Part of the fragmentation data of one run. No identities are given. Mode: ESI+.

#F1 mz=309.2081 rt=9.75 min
104.0597; 44 | 120.0888; 80 | 121.0436; 37 | 132.0646; 55 | 149.1241; 124 | 164.0853; 45 | 169.0714; 54 | 177.1248; 58 | 183.0221; 50 | 187.0375; 39 | 189.0255; 48 | 190.0588; 41 | 195.1195; 67 | 196.1131; 999 | 197.1218; 56 | 205.1897; 42 | 263.1324; 41 | 265.1292; 39

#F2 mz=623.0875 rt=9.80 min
287.9725; 56 | 289.9684; 79 | 311.9736; 66 | 329.9879; 56 | 331.9844; 115 | 351.9917; 103 | 394.0066; 260 | 414.0107; 168 | 416.0080; 135 | 456.0295; 180 | 458.0193; 63 | 476.0339; 262 | 478.0291; 372 | 479.0285; 60 | 540.0533; 942 | 541.0573; 137 | 558.0657; 355 | 623.0865; 999

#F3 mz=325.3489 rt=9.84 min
97.0984; 35 | 126.1079; 30 | 135.1276; 60 | 151.0620; 55 | 156.0765; 30 | 160.0865; 36 | 164.1236; 31 | 169.0233; 33 | 180.0762; 34 | 219.2328; 36 | 225.1120; 35 | 237.2431; 85 | 264.1510; 32 | 266.3199; 31 | 308.3222; 999 | 309.3247; 251 | 310.3311; 35 | 325.3505; 284

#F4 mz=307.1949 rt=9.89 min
103.0626; 127 | 106.0477; 143 | 106.0703; 90 | 112.0882; 104 | 114.1004; 557 | 118.0352; 89 | 120.0921; 999 | 121.0923; 286 | 131.0603; 93 | 142.0984; 158 | 145.1174; 93 | 147.0461; 100 | 149.0703; 135 | 166.1020; 147 | 196.1055; 112 | 231.0780; 91 | 259.1819; 113 | 263.1122; 105

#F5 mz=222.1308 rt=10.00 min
103.0631; 417 | 107.0538; 274 | 117.0674; 241 | 119.0814; 296 | 120.0886; 999 | 131.0630; 332 | 135.1064; 233 | 162.0710; 283 | 166.0983; 362 | 169.0440; 269 | 175.1424; 244 | 176.0949; 258 | 177.1525; 335 | 181.1210; 335 | 191.0256; 461 | 207.0521; 881 | 208.0612; 222 | 209.0267; 906

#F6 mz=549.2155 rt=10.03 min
146.0732; 63 | 156.1304; 54 | 159.1038; 56 | 187.0866; 54 | 188.0865; 348 | 198.9889; 42 | 205.1137; 70 | 216.9981; 376 | 218.0027; 48 | 293.2466; 45 | 300.0786; 999 | 301.0885; 103 | 317.1111; 52 | 333.2250; 85 | 372.1231; 73 | 503.2011; 61 | 504.2061; 48 | 549.2194; 142

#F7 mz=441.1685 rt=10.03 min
116.0725; 82 | 155.0954; 117 | 159.0168; 129 | 169.1078; 429 | 173.0995; 87 | 192.0486; 79 | 209.1139; 114 | 215.0989; 98 | 226.0122; 80 | 237.1355; 113 | 259.1309; 85 | 260.1119; 460 | 261.1175; 95 | 264.1392; 88 | 275.1330; 79 | 280.2552; 96 | 305.1403; 999 | 306.1374; 187

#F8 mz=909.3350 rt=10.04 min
98.9921; 193 | 102.0609; 41 | 117.0035; 39 | 127.0530; 39 | 145.0630; 119 | 225.0359; 63 | 243.0478; 999 | 244.0555; 40 | 261.0566; 67 | 271.1704; 41 | 326.1602; 44 | 387.0992; 46 | 405.1168; 184 | 406.1156; 54 | 549.2037; 50 | 571.1867; 40 | 580.2846; 41 | 734.4896; 44

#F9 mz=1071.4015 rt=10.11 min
98.9945; 41 | 111.0486; 46 | 127.0444; 39 | 145.0556; 74 | 163.0771; 39 | 243.0481; 999 | 261.0669; 43 | 343.1868; 75 | 405.1145; 480 | 406.1103; 45 | 414.2365; 36 | 451.2792; 46 | 536.1306; 36 | 548.2529; 41 | 566.3000; 40 | 567.1755; 151 | 652.3190; 41 | 659.7226; 49

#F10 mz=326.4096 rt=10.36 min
97.0530; 73 | 98.0709; 68 | 137.0646; 77 | 149.1140; 79 | 151.0368; 62 | 156.1067; 62 | 161.1506; 69 | 177.1420; 95 | 181.1662; 62 | 184.2262; 126 | 186.2392; 999 | 200.9569; 76 | 267.0880; 66 | 269.1230; 63 | 280.1756; 66 | 310.3443; 248 | 310.3824; 61 | 311.3434; 69

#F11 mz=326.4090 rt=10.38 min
123.0188; 21 | 125.1037; 19 | 135.1327; 20 | 137.0863; 19 | 138.0759; 18 | 145.0766; 18 | 147.0639; 21 | 149.1515; 19 | 157.1116; 18 | 176.1245; 20 | 186.2381; 232 | 209.1705; 21 | 279.1260; 24 | 281.1678; 27 | 310.3366; 50 | 310.3701; 21 | 311.3353; 21 | 326.4071; 999

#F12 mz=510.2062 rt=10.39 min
95.0219; 83 | 98.0643; 86 | 143.1329; 80 | 186.1074; 86 | 216.9973; 387 | 217.1526; 100 | 227.1019; 94 | 239.2276; 77 | 277.1653; 133 | 279.2530; 88 | 300.0786; 999 | 301.0740; 111 | 301.0988; 114 | 302.0653; 102 | 317.1091; 106 | 464.1964; 89 | 508.2456; 104 | 510.2043; 132

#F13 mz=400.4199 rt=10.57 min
103.0661; 62 | 111.1305; 60 | 115.1240; 78 | 148.1366; 58 | 155.0988; 72 | 169.0642; 53 | 183.1359; 74 | 257.1720; 84 | 266.1286; 57 | 266.2360; 67 | 302.0307; 56 | 311.0166; 53 | 311.3255; 999 | 312.3259; 343 | 351.9983; 56 | 352.3873; 302 | 353.3846; 60 | 400.4194; 115

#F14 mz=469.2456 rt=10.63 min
111.0671; 72 | 130.0780; 178 | 137.0342; 494 | 139.0994; 123 | 140.0802; 101 | 155.1359; 65 | 188.0894; 133 | 192.1129; 63 | 236.1199; 70 | 268.3033; 83 | 296.1638; 93 | 299.2900; 87 | 314.1803; 266 | 315.1786; 86 | 340.2096; 66 | 401.2354; 74 | 413.8111; 67 | 469.2439; 999

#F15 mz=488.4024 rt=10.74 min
97.1057; 55 | 109.1151; 61 | 130.0886; 49 | 131.0462; 35 | 137.0580; 999 | 138.0551; 104 | 335.3184; 126 | 401.3545; 35 | 444.3926; 35 | 446.3995; 34 | 471.3830; 30 | 488.4079; 76

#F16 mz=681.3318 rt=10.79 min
190.0791; 45 | 263.1567; 63 | 315.1571; 166 | 339.0811; 56 | 350.2190; 45 | 351.1537; 69 | 366.1947; 51 | 367.2472; 70 | 370.2738; 51 | 414.1664; 98 | 545.3192; 83 | 591.3254; 202 | 622.0840; 96 | 635.3144; 59 | 678.5281; 51 | 679.4880; 48 | 679.5305; 102 | 681.3369; 999

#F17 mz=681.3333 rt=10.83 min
113.0861; 80 | 137.0745; 87 | 164.9428; 99 | 197.0457; 92 | 286.1534; 65 | 291.0706; 66 | 315.1618; 235 | 337.1779; 70 | 337.2660; 110 | 395.4328; 74 | 423.1813; 81 | 438.2321; 115 | 488.3481; 97 | 591.3181; 171 | 592.3197; 75 | 679.3750; 99 | 679.5077; 97 | 681.3312; 999

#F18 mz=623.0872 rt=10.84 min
269.9575; 47 | 287.9773; 52 | 289.9701; 88 | 309.9840; 49 | 331.9819; 155 | 333.9823; 60 | 351.9918; 97 | 394.0061; 267 | 414.0141; 121 | 416.0099; 136 | 456.0284; 191 | 458.0310; 72 | 476.0343; 216 | 478.0320; 364 | 540.0530; 999 | 541.0566; 138 | 558.0635; 369 | 623.0870; 962

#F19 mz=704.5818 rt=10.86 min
135.1429; 63 | 173.0975; 83 | 231.1009; 63 | 237.2521; 82 | 293.2127; 60 | 294.3036; 138 | 296.1348; 65 | 315.1710; 162 | 325.3025; 79 | 326.1574; 67 | 392.2754; 63 | 392.3557; 63 | 488.3445; 97 | 511.3292; 62 | 563.5523; 999 | 564.5568; 502 | 565.5577; 165 | 704.5738; 95

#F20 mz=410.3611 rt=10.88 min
131.0827; 29 | 158.9914; 55 | 165.1076; 30 | 167.0823; 30 | 171.0321; 61 | 201.1657; 41 | 210.2007; 83 | 230.0605; 30 | 235.1967; 28 | 249.2228; 31 | 266.0982; 30 | 287.1637; 31 | 301.1681; 28 | 351.2307; 37 | 351.3176; 49 | 407.3220; 44 | 408.3448; 141 | 410.3591; 999

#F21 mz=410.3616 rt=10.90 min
97.0656; 44 | 119.0914; 45 | 137.1277; 42 | 154.0292; 50 | 158.9932; 58 | 171.0298; 62 | 179.0023; 50 | 210.2016; 101 | 219.0559; 47 | 220.1448; 49 | 280.2151; 65 | 295.1131; 42 | 315.2642; 44 | 318.2484; 45 | 351.3244; 68 | 365.1859; 66 | 408.3355; 212 | 410.3622; 999

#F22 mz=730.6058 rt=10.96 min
95.0963; 95 | 111.0867; 50 | 139.1308; 52 | 294.3015; 144 | 295.2535; 52 | 339.3151; 62 | 357.1976; 59 | 388.2945; 90 | 392.2528; 65 | 397.2425; 71 | 399.1858; 50 | 408.3404; 64 | 409.3601; 83 | 415.1630; 50 | 589.5703; 999 | 590.5798; 436 | 591.5848; 158 | 592.5818; 115

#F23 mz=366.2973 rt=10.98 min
108.0907; 197 | 121.1121; 78 | 129.1023; 227 | 138.1045; 90 | 181.1473; 75 | 181.1695; 78 | 200.1094; 81 | 246.2076; 74 | 264.2184; 631 | 265.2160; 133 | 266.2368; 117 | 282.2314; 999 | 283.2352; 334 | 329.2891; 92 | 348.2794; 611 | 349.3018; 214 | 350.3086; 138 | 366.2945; 289

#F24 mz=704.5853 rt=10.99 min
97.0809; 62 | 107.1005; 56 | 149.1519; 108 | 219.1248; 56 | 239.2550; 75 | 239.2795; 69 | 257.1617; 56 | 338.3400; 150 | 347.2564; 86 | 353.3131; 70 | 388.2783; 147 | 389.3037; 72 | 392.3413; 125 | 393.3636; 69 | 408.3449; 122 | 563.5541; 999 | 564.5613; 298 | 565.5596; 133

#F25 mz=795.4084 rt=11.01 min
205.1744; 49 | 223.1279; 47 | 280.1376; 47 | 339.2716; 59 | 354.1162; 54 | 362.0526; 52 | 362.3873; 47 | 371.2854; 56 | 373.1377; 59 | 409.3342; 58 | 410.3648; 107 | 411.1834; 60 | 429.3398; 70 | 453.2770; 66 | 472.2635; 51 | 553.2736; 50 | 659.4036; 65 | 795.4075; 999

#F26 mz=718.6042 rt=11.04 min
115.0836; 71 | 123.1270; 64 | 223.0817; 77 | 239.2578; 74 | 308.3232; 72 | 348.2539; 74 | 377.1153; 60 | 390.3209; 64 | 392.3533; 74 | 406.3348; 112 | 408.3465; 83 | 523.2171; 74 | 575.5540; 240 | 576.5569; 170 | 577.5708; 999 | 578.5717; 335 | 715.3489; 66 | 718.6115; 111

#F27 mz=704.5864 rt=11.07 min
109.1132; 113 | 121.0760; 72 | 135.1281; 75 | 137.1327; 63 | 151.1630; 96 | 155.1939; 62 | 239.2576; 63 | 313.2973; 102 | 319.2647; 63 | 325.3141; 66 | 380.1792; 82 | 390.3387; 88 | 392.3478; 112 | 561.5361; 81 | 563.5532; 999 | 564.5479; 261 | 565.5576; 126 | 566.5700; 67

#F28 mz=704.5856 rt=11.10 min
97.1101; 57 | 142.0617; 54 | 188.0823; 56 | 239.2590; 113 | 240.2652; 80 | 294.3065; 87 | 295.3105; 58 | 338.3293; 62 | 390.3318; 79 | 391.3420; 88 | 407.2194; 159 | 408.2312; 67 | 536.7133; 64 | 561.5466; 64 | 563.5497; 999 | 564.5579; 603 | 565.5458; 114 | 565.5857; 72

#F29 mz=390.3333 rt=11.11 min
95.0949; 47 | 148.0278; 35 | 149.0317; 33 | 161.1594; 34 | 167.0713; 35 | 170.0932; 46 | 171.0379; 38 | 180.0767; 44 | 207.0417; 33 | 225.0658; 120 | 227.1221; 34 | 281.0721; 37 | 285.0547; 36 | 299.0859; 38 | 299.2994; 33 | 300.0855; 57 | 338.2589; 36 | 390.3315; 999

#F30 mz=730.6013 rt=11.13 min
152.1196; 59 | 163.1618; 60 | 164.0218; 93 | 254.1981; 62 | 265.2781; 75 | 271.8586; 63 | 294.3026; 129 | 330.2699; 59 | 390.3222; 251 | 419.3316; 71 | 421.1679; 64 | 432.3103; 59 | 434.0705; 59 | 563.5427; 61 | 589.5688; 999 | 590.5714; 303 | 591.5767; 116 | 592.5904; 61

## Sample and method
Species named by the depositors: Colostethus panamansis
MS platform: maXis
Run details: extract: ethyl acetate; medium: R2A broth; setting: dorsal skin
Project: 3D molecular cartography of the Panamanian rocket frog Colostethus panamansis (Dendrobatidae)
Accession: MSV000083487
